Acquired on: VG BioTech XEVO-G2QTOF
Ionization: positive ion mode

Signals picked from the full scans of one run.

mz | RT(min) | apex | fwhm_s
381.080 | 0.97 | 1.1e3 | 5
142.122 | 1.06 | 6.4e2 | 6
143.124 | 1.12 | 8.6e1 | 2
128.106 | 1.27 | 1.4e2 | 3
70.065 | 1.30 | 1.5e2 | 3
82.026 | 1.34 | 8.6e1 | 2
142.122 | 1.45 | 1.3e2 | 2
111.080 | 1.60 | 6.6e1 | 2
143.126 | 1.71 | 1.2e2 | 3
143.130 | 1.73 | 6.1e1 | 2
142.122 | 1.74 | 1.7e3 | 4
111.080 | 1.75 | 2.9e2 | 2
143.123 | 1.76 | 1.3e2 | 3
93.069 | 1.80 | 3.8e2 | 4
121.064 | 1.80 | 2.0e3 | 4
103.054 | 1.80 | 2.8e2 | 3
91.054 | 1.80 | 2.2e2 | 4
77.038 | 1.83 | 9.9e1 | 7
151.075 | 2.04 | 1.8e3 | 4
91.054 | 2.04 | 5.9e2 | 4
65.037 | 2.04 | 2.8e1 | 4
120.052 | 2.05 | 5.9e1 | 3
107.047 | 2.31 | 7.2e1 | 2
133.029 | 2.32 | 2.0e2 | 3
109.065 | 2.32 | 1.8e2 | 2
135.068 | 2.32 | 5.0e1 | 3
165.053 | 2.33 | 5.7e2 | 4
137.059 | 2.33 | 3.2e2 | 4
109.061 | 2.33 | 1.4e2 | 5
138.060 | 2.33 | 7.0e1 | 2
337.140 | 2.44 | 1.2e2 | 3
182.080 | 2.45 | 8.1e2 | 3
355.154 | 2.45 | 1.8e2 | 1
165.076 | 2.45 | 3.8e1 | 3
164.068 | 2.46 | 4.6e2 | 5
136.073 | 2.46 | 1.2e2 | 4
189.035 | 2.53 | 7.9e1 | 2
132.044 | 2.54 | 1.3e2 | 5
207.045 | 2.54 | 1.2e2 | 3
160.039 | 2.54 | 1.2e3 | 3
206.044 | 2.55 | 7.1e2 | 2
188.032 | 2.55 | 3.4e2 | 4
105.032 | 2.55 | 6.2e1 | 3
161.039 | 2.56 | 5.8e1 | 4
117.032 | 2.68 | 7.7e2 | 4
89.038 | 2.68 | 4.1e2 | 5
163.038 | 2.69 | 2.8e3 | 4
145.028 | 2.69 | 1.1e3 | 3
135.044 | 2.69 | 7.1e2 | 3
79.055 | 2.69 | 9.0e1 | 2
89.042 | 2.70 | 2.0e2 | 3
135.080 | 2.83 | 1.1e3 | 3
105.070 | 2.85 | 3.5e2 | 2
103.052 | 2.85 | 9.8e1 | 4
136.081 | 2.85 | 8.0e1 | 4
303.050 | 2.93 | 4.5e3 | 4
465.102 | 2.93 | 3.7e3 | 4
776.215 | 2.93 | 6.2e1 | 2
773.214 | 2.94 | 2.9e3 | 4
627.156 | 2.94 | 1.0e3 | 4
611.166 | 2.94 | 3.7e2 | 3
775.234 | 2.94 | 2.0e2 | 3
147.064 | 2.94 | 1.4e2 | 1
468.105 | 2.94 | 9.6e1 | 2
628.134 | 2.94 | 6.5e1 | 2
85.027 | 2.94 | 1.2e2 | 5
71.050 | 2.94 | 2.6e1 | 3
612.162 | 2.95 | 1.1e2 | 3
129.054 | 2.97 | 1.4e2 | 4
467.117 | 2.97 | 6.3e1 | 1
304.061 | 2.99 | 1.1e2 | 2
595.167 | 3.04 | 4.5e2 | 3
759.222 | 3.04 | 2.3e2 | 4
287.055 | 3.05 | 4.9e3 | 4
449.108 | 3.05 | 3.6e3 | 4
757.220 | 3.05 | 2.4e3 | 4
611.160 | 3.05 | 1.1e3 | 4
759.243 | 3.06 | 9.8e1 | 4
129.056 | 3.06 | 8.4e1 | 3
163.039 | 3.10 | 1.7e3 | 2
287.054 | 3.14 | 5.4e3 | 3
289.062 | 3.14 | 1.9e2 | 3
449.106 | 3.14 | 4.2e3 | 3
757.217 | 3.14 | 2.9e3 | 4
611.160 | 3.14 | 1.1e3 | 4
85.029 | 3.14 | 1.2e2 | 3
71.048 | 3.19 | 3.8e1 | 4
117.033 | 3.22 | 6.0e2 | 2
149.057 | 3.22 | 1.1e2 | 3
145.028 | 3.23 | 1.1e3 | 3
640.277 | 3.32 | 1.1e3 | 3
122.024 | 3.32 | 8.8e1 | 2
315.141 | 3.32 | 7.4e1 | 5
247.112 | 3.32 | 5.5e1 | 5
161.093 | 3.32 | 4.6e1 | 5
211.116 | 3.35 | 3.9e1 | 5
624.286 | 3.38 | 2.4e3 | 5
423.197 | 3.38 | 1.9e2 | 8
189.126 | 3.47 | 1.7e2 | 3
149.095 | 3.48 | 4.0e2 | 2
207.138 | 3.48 | 3.8e2 | 4
123.079 | 3.48 | 3.1e2 | 2
95.085 | 3.48 | 3.0e2 | 4
208.141 | 3.48 | 9.7e1 | 4
147.081 | 3.48 | 6.0e1 | 4
151.149 | 3.50 | 7.6e1 | 2
235.180 | 3.56 | 1.1e3 | 3
640.282 | 3.61 | 5.9e2 | 2
641.296 | 3.61 | 2.4e2 | 2
185.078 | 3.61 | 2.1e2 | 3
122.025 | 3.63 | 1.0e2 | 4
303.049 | 3.90 | 2.0e4 | 6
611.161 | 3.90 | 3.2e3 | 4
465.103 | 3.90 | 2.8e3 | 4
147.064 | 3.90 | 4.2e2 | 3
449.107 | 3.90 | 2.9e2 | 4
613.150 | 3.90 | 1.1e2 | 4
129.054 | 3.91 | 5.0e2 | 5
287.055 | 4.20 | 1.1e4 | 4
449.105 | 4.20 | 1.8e3 | 4
595.166 | 4.20 | 1.6e3 | 4
85.028 | 4.20 | 3.1e2 | 3
71.050 | 4.20 | 8.0e1 | 5
145.049 | 4.21 | 8.3e1 | 4
596.161 | 4.22 | 2.3e2 | 6
627.307 | 4.40 | 2.7e2 | 2
607.276 | 4.59 | 1.0e3 | 3
253.160 | 4.59 | 5.2e1 | 6
122.027 | 4.59 | 7.4e1 | 6
169.085 | 4.62 | 1.2e3 | 4
263.143 | 4.62 | 7.5e2 | 3
125.096 | 4.62 | 3.4e2 | 3
209.094 | 4.62 | 2.4e2 | 3
125.060 | 4.62 | 1.4e2 | 6
170.085 | 4.62 | 1.2e2 | 6
247.146 | 4.62 | 6.2e1 | 4
608.291 | 4.63 | 4.8e3 | 3
123.080 | 4.63 | 2.0e2 | 4
211.109 | 4.63 | 1.8e2 | 4
153.090 | 4.63 | 8.9e1 | 4
121.065 | 4.63 | 4.7e1 | 7
457.206 | 4.73 | 3.0e2 | 3
133.101 | 4.74 | 9.5e2 | 4
137.096 | 4.74 | 5.4e2 | 3
209.153 | 4.74 | 4.7e2 | 4
439.202 | 4.74 | 2.2e2 | 4
192.143 | 4.74 | 1.5e2 | 3
121.102 | 4.74 | 7.4e1 | 4
191.143 | 4.76 | 1.3e3 | 4
211.169 | 4.88 | 3.4e3 | 4
133.098 | 4.88 | 2.4e2 | 4
121.096 | 4.88 | 8.2e1 | 6
176.157 | 4.88 | 7.9e1 | 2
193.158 | 4.89 | 1.6e3 | 3
135.116 | 4.89 | 1.6e3 | 4
459.223 | 4.89 | 1.3e3 | 4
175.147 | 4.89 | 9.1e2 | 4
109.101 | 4.89 | 5.7e2 | 6
119.084 | 4.89 | 5.2e2 | 4
121.102 | 4.90 | 7.2e1 | 4
624.287 | 4.99 | 1.7e3 | 3
607.284 | 4.99 | 3.6e2 | 3
169.085 | 5.00 | 6.6e2 | 3
439.200 | 5.00 | 3.5e2 | 3
607.255 | 5.01 | 1.1e2 | 3
590.280 | 5.23 | 1.2e3 | 5
591.273 | 5.23 | 4.7e2 | 5
422.200 | 5.25 | 1.1e3 | 3
122.026 | 5.25 | 6.0e2 | 2
591.293 | 5.25 | 2.1e2 | 5
283.168 | 5.25 | 2.1e2 | 4
169.082 | 5.25 | 1.8e2 | 5
123.079 | 5.25 | 1.0e2 | 2
592.281 | 5.26 | 1.6e2 | 4
609.284 | 5.30 | 4.9e1 | 3
247.150 | 5.32 | 1.6e2 | 4
265.158 | 5.36 | 6.1e2 | 4
468.242 | 5.36 | 1.1e2 | 4
133.099 | 5.43 | 8.2e1 | 4
432.227 | 5.50 | 4.0e1 | 5
169.085 | 5.51 | 1.1e3 | 8
486.264 | 5.52 | 9.0e1 | 4
125.055 | 5.52 | 8.5e1 | 4
584.224 | 5.55 | 2.9e2 | 4
123.080 | 5.56 | 2.3e2 | 7
125.096 | 5.57 | 1.9e2 | 8
595.241 | 5.65 | 4.5e2 | 2
159.117 | 5.73 | 1.5e2 | 5
123.079 | 5.73 | 1.3e2 | 5
107.086 | 5.73 | 8.4e1 | 6
424.286 | 5.74 | 8.8e1 | 4
143.068 | 5.74 | 8.3e1 | 4
157.099 | 5.76 | 1.6e2 | 3
133.101 | 5.76 | 1.3e2 | 3
254.198 | 5.76 | 5.8e1 | 5
423.290 | 5.77 | 1.7e2 | 4
155.089 | 5.77 | 5.4e1 | 7
442.308 | 5.80 | 1.2e2 | 3
253.202 | 5.80 | 5.0e1 | 3
211.149 | 5.81 | 4.4e1 | 7
